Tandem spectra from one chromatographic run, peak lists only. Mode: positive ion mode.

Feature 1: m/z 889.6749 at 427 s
strong (>30%): 91.0579 93.0371 105.0746 147.1199
medium (5-30%): 75.0270 77.0430 79.0223 83.0867 115.0769 119.0895 133.1051 195.8361 217.2012 231.2177 315.3110 375.0448 430.0820 447.3513 479.2870 523.7018 536.2992 873.6750

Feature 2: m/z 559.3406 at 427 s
strong (>30%): 222.9645 279.0270
medium (5-30%): 95.0496 127.0214 128.9229 204.9572 280.0296 281.0230 335.0895
weak (<5%): 85.0773 149.0963 183.0865 188.9796 222.9442 223.9712 224.9645 261.0198 278.9839

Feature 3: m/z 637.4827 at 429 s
strong (>30%): 233.1902 619.4705 620.4762
medium (5-30%): 177.1299 191.1095 219.1051 234.1973 237.1155 273.1881 293.1578 295.1741 321.1542 349.2231 433.2749 434.2840 451.2929 563.4120 564.4228 581.4301 619.3755 621.4863
weak (<5%): 395.2244

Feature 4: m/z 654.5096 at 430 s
strong (>30%): 233.1937 619.4706 620.4755
medium (5-30%): 112.9013 177.1289 293.1575 295.1714 349.2182 362.9684 395.2244 405.3041 433.2788 441.0121 451.2940 563.4203 581.4305 591.4827 602.4810 621.4875 624.2120 637.4942 638.4858

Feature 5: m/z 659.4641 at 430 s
strong (>30%): 659.4645
medium (5-30%): 117.0927 419.2640
weak (<5%): 87.0453 115.0766 208.2220 215.7805 261.7272 344.3589 491.2826

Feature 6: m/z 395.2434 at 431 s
strong (>30%): 349.2409 395.2407
medium (5-30%): 303.2349 331.1826 349.1944 350.2442
weak (<5%): 81.0712 85.0658 85.0770 87.0928 95.0865 110.0723 116.9732 147.1755 151.0988 173.0118 177.0062 203.0229 241.8445 290.7422 304.2341 379.3174

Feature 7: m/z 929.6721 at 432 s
strong (>30%): 929.6719
weak (<5%): 101.0714 117.0921 150.0269 180.9771 248.7233 292.3247 456.6528 806.5781 901.4315

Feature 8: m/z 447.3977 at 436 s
strong (>30%): 82.9898 85.1018
medium (5-30%): 110.0725 201.1296 301.1490 319.1589
weak (<5%): 145.0646 149.0254 153.0427 212.0800

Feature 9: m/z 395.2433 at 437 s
strong (>30%): 349.2337 395.2408
medium (5-30%): 189.0083 303.2348 349.1943 350.2432
weak (<5%): 85.0773 87.0925 109.1016 110.0723 116.9730 158.9971 173.0116 175.0079 189.8010 331.1811 333.1762

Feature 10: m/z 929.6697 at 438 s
strong (>30%): 929.6730
weak (<5%): 91.9057 175.0669 266.1068 266.1367 308.7624 407.1949 904.2097

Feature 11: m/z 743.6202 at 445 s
strong (>30%): 743.6126
medium (5-30%): 81.0708 95.0869 115.0757 122.1090 135.1184 224.7778
weak (<5%): 88.0499 162.9708

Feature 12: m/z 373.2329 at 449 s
strong (>30%): 90.9771 327.2270
medium (5-30%): 112.0876 327.1938 328.2352
weak (<5%): 88.9534 98.1287 123.1177 212.0099 223.8608 293.1465

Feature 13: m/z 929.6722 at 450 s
strong (>30%): 929.6707
weak (<5%): 90.9162 351.7407 469.2257 900.2221

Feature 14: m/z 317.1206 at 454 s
strong (>30%): 317.1202
medium (5-30%): 80.9484 82.9462 90.9779
weak (<5%): 85.0778 110.0723 111.0933 112.0879 171.1737 213.9407 233.0779

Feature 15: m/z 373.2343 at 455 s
strong (>30%): 90.9771 327.2269
medium (5-30%): 328.2307 373.2368
weak (<5%): 327.1927 329.2407

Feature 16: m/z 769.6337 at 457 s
strong (>30%): 769.6281
medium (5-30%): 81.0711 90.9779 158.9653 226.9549 229.0047
weak (<5%): 95.0869 100.0010 100.8793 109.1021 121.1027 438.4317 478.8658 743.4195

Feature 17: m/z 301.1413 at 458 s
strong (>30%): 107.9680 110.0724 111.0931 112.0878 136.0886 137.0834 149.0836 261.1886
medium (5-30%): 80.9487 85.0771 90.9782 97.0774 114.1189 124.0883 124.8895 148.0877 214.1122 232.1125

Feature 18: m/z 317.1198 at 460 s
strong (>30%): 317.1204
medium (5-30%): 80.9485 82.9462 90.9779
weak (<5%): 85.0772 90.8953 95.0616 110.0722 111.0926 112.0880 125.8294 150.9334 231.1389 242.8436 253.8641 284.0377

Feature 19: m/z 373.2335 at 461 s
strong (>30%): 90.9772 327.2271
medium (5-30%): 327.1927 328.2308 373.2379
weak (<5%): 80.9493 110.0721

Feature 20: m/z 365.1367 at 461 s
strong (>30%): 365.1360
medium (5-30%): 85.0771 90.9778 110.0726 112.0882 162.9991 184.8911 257.2290 319.2274
weak (<5%): 128.0830 129.9898 193.9393

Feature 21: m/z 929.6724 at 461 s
strong (>30%): 929.6718
weak (<5%): 719.0149 739.5897

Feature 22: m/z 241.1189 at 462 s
strong (>30%): 107.9672 161.0822 202.1087 220.1191
medium (5-30%): 90.9772 95.0615 110.0728 120.0571 122.0728 134.0729 135.0683 136.0886 142.1609 162.0795 163.1000 175.0998 179.0928 203.1155 221.1249 226.1117 226.1832 228.1276

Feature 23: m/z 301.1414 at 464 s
strong (>30%): 80.9485 301.1455
medium (5-30%): 90.9780 107.9676 110.0723 112.0882 151.0991 184.8897 211.1292 261.1882
weak (<5%): 98.0726 150.1034 234.9839 283.1682

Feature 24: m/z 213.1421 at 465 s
strong (>30%): 91.0547 213.1446
medium (5-30%): 92.0581 129.0480 131.0275 145.0427 149.9405 179.1018 195.1339 197.1102
weak (<5%): 94.0664 119.0617 120.0822 131.9311 141.0666 172.0885 173.0843 181.1039 182.1055 191.0260 192.0215 196.1358

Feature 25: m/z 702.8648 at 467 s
strong (>30%): 90.9771 158.9640 226.9513
medium (5-30%): 80.9485 216.9221 294.9386 296.8649 362.9260 430.9132
weak (<5%): 226.9300 227.9577 306.9002 563.5135

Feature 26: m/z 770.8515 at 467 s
strong (>30%): 90.9771 158.9641 226.9514
medium (5-30%): 80.9485 216.9224 294.9429 296.8700 362.9263 430.9220
weak (<5%): 226.9307

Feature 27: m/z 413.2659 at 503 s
strong (>30%): 413.2647
medium (5-30%): 148.9151 189.0168 301.1455
weak (<5%): 118.8862

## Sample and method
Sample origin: Homo sapiens
MS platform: Q Exactive
Preparation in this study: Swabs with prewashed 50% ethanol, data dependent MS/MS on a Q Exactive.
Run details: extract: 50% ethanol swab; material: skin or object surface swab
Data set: MS Group 4 Person 4.1 through 4.4
